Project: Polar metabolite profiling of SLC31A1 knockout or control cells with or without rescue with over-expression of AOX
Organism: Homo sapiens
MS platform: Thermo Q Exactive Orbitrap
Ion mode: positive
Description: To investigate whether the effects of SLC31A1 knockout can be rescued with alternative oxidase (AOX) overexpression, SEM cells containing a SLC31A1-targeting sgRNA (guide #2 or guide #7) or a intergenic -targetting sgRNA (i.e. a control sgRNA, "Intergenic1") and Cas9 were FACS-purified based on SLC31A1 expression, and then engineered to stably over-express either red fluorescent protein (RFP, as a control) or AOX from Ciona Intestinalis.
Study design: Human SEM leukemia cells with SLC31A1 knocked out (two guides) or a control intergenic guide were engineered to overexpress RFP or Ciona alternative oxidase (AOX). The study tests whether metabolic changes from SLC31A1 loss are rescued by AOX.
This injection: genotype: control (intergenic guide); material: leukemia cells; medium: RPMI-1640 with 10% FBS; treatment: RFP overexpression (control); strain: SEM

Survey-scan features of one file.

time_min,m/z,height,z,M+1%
7.85,167.045,9.1e5,-,-
7.85,137.035,7.5e5,1,6
7.90,166.053,5.2e6,1,6
7.90,214.071,1.7e6,1,9
7.90,243.047,8.4e5,1,9
7.90,198.089,7.8e5,-,-
7.90,326.088,5.4e5,-,-
7.90,276.071,4.5e5,-,-
7.93,294.082,1.1e6,1,13
7.93,232.081,9.8e5,-,-
7.93,172.067,8.7e5,-,-
7.93,319.004,8.6e5,1,10
7.95,323.011,1.3e6,1,8
7.95,298.093,1.3e6,1,9
7.98,204.087,9.1e5,1,10
7.98,303.049,7.2e5,1,14
7.98,363.091,3.9e5,-,-
8.00,247.058,6.0e6,1,7
8.03,357.080,1.4e6,1,18
8.03,269.040,1.4e6,1,7
8.03,392.118,5.5e5,1,20
8.03,444.055,3.8e5,-,-
8.05,192.050,1.3e7,1,6
8.05,713.062,2.7e6,1,7
8.05,711.064,2.4e6,1,6
8.05,397.072,1.6e6,1,16
8.05,202.035,1.4e6,1,7
8.05,717.056,1.3e6,1,6
8.05,236.076,1.2e6,1,9
8.05,709.067,1.2e6,1,6
8.05,338.049,8.9e5,-,-
8.05,340.046,7.4e5,-,-
8.05,336.052,5.1e5,-,-
8.05,190.035,4.9e5,-,-
8.05,178.071,4.5e5,-,-
8.05,446.052,4.4e5,-,-
8.05,195.061,4.1e5,-,-
8.05,217.082,4.0e5,-,-
8.08,212.095,3.2e6,1,7
8.08,250.092,3.0e6,1,10
8.08,293.098,1.2e6,1,10
8.08,104.071,1.0e6,-,-
8.08,174.040,1.0e6,1,7
8.08,74.096,9.0e5,-,-
8.08,148.060,8.7e5,-,-
8.08,171.113,7.2e5,1,10
8.08,164.055,6.6e5,-,-
8.08,166.071,6.5e5,-,-
8.08,220.082,6.4e5,1,9
8.08,232.043,6.1e5,-,-
8.08,257.077,5.9e5,1,11
8.08,291.051,5.7e5,1,10
8.08,208.045,4.5e5,-,-
8.08,307.065,4.5e5,-,-
8.08,235.092,3.7e5,-,-
8.23,278.086,5.5e5,1,13
8.25,291.068,9.2e5,1,8
8.25,332.075,6.0e5,-,-
8.25,347.057,4.6e5,1,14
8.28,219.098,1.1e6,1,8
8.30,266.087,4.4e5,1,10
8.38,415.083,1.0e6,1,16
8.41,233.077,1.4e6,1,8
8.43,120.066,1.1e7,1,4
8.43,125.076,2.8e6,-,-
8.43,102.055,1.8e6,1,5
8.43,74.060,8.9e5,-,-
8.48,118.079,1.1e6,-,-
8.48,293.086,4.8e5,-,-
8.51,156.077,1.0e7,1,6
8.51,114.055,5.3e5,-,-
8.51,110.071,4.6e5,-,-
8.51,90.055,4.2e5,-,-
8.53,132.066,8.0e7,1,0
8.53,165.088,1.1e7,-,-
8.53,133.069,4.9e6,1,2
8.53,86.060,1.8e6,1,4
8.53,164.085,4.8e5,-,-
8.58,441.161,1.6e7,1,20
8.58,355.067,6.2e5,1,13
8.58,124.999,3.8e5,-,-
8.60,132.076,1.4e7,1,5
8.63,666.129,7.3e5,1,28
8.63,280.091,7.1e5,-,-
8.65,258.110,1.3e8,1,9
8.65,125.000,7.4e5,-,-
8.65,247.092,4.4e5,-,-
8.65,259.107,4.3e5,-,-
8.65,189.196,4.0e5,-,-
8.68,90.055,5.3e6,1,3
8.68,94.062,1.3e6,-,-
8.68,184.073,8.7e5,-,-
8.68,129.066,5.9e5,-,-
8.70,125.076,1.3e6,-,-
8.70,258.121,5.3e5,-,-
8.70,373.053,4.3e5,-,-
8.73,319.063,5.0e5,-,-
8.73,291.068,4.1e5,-,-
8.73,368.098,3.9e5,-,-
8.75,323.094,8.8e5,-,-
